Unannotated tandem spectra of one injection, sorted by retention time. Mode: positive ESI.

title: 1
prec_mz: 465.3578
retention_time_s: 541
mz: [226.952, 362.784, 398.801, 399.480, 419.851, 432.990, 437.220, 463.232, 463.339, 463.789]
h: [75, 49, 60, 71, 52, 51, 66, 100, 71, 79]

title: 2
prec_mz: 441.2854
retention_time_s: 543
mz: [129.073, 158.960, 227.959, 306.885, 384.063, 384.351, 425.380, 438.374, 438.501, 439.354]
h: [74, 75, 100, 81, 75, 70, 85, 83, 83, 83]

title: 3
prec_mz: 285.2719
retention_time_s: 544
mz: [219.207, 239.229, 243.822, 257.247, 257.283, 257.762, 258.249, 267.053, 275.260, 285.272]
h: [20, 13, 15, 100, 17, 19, 36, 17, 13, 41]

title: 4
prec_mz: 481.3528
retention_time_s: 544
mz: [110.083, 214.165, 283.249, 365.283, 366.844, 406.341, 425.342, 441.294, 442.317, 478.317]
h: [59, 51, 48, 100, 45, 59, 46, 41, 43, 41]

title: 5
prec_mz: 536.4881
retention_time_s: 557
mz: [245.068, 262.252, 263.231, 284.256, 431.907, 475.722, 495.249, 518.477, 519.502, 533.386]
h: [54, 57, 50, 54, 62, 70, 54, 59, 68, 100]

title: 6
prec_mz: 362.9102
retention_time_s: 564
mz: [153.022, 158.961, 158.998, 226.950, 227.955, 298.024, 360.252, 361.175, 361.199, 361.330]
h: [9, 22, 10, 100, 21, 8, 9, 9, 8, 8]

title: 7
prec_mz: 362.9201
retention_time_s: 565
mz: [144.988, 158.962, 226.111, 226.950, 227.943, 282.287, 360.329, 361.170, 361.205, 361.234]
h: [20, 70, 17, 100, 14, 14, 17, 14, 23, 23]

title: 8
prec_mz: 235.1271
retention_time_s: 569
mz: [135.054, 138.956, 217.278, 220.891, 222.886, 235.131]
h: [21, 10, 3, 23, 21, 100]

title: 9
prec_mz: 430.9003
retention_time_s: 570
mz: [90.967, 159.991, 174.103, 226.951, 227.954, 245.850, 320.884, 361.047, 362.922, 429.331]
h: [9, 8, 7, 100, 18, 8, 7, 9, 15, 36]

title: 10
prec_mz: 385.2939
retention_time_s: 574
mz: [143.016, 149.057, 159.196, 310.221, 382.309, 382.411, 383.182, 383.274, 383.291, 383.301]
h: [80, 100, 12, 78, 69, 80, 35, 61, 96, 63]

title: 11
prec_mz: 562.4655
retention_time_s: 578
mz: [181.852, 226.953, 294.941, 362.924, 420.863, 430.911, 543.488, 556.849, 559.374, 560.693]
h: [41, 75, 47, 100, 33, 60, 40, 35, 52, 33]

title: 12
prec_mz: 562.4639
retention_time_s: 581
mz: [226.953, 280.173, 294.945, 319.307, 362.926, 430.911, 442.151, 558.491, 560.134, 560.402]
h: [100, 38, 41, 43, 96, 70, 35, 36, 56, 34]

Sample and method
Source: Homo sapiens
Instrument: maXis
Study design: Skin swab samples were collected from 17 facial spots of one volunteer every day for 10 days to map the skin surface chemistry over time. Beauty products used by the subject were also analysed to relate skin molecules to product exposure.
Preparation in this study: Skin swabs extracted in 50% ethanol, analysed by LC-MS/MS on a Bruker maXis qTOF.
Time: day 4
Material: facial skin swab
Data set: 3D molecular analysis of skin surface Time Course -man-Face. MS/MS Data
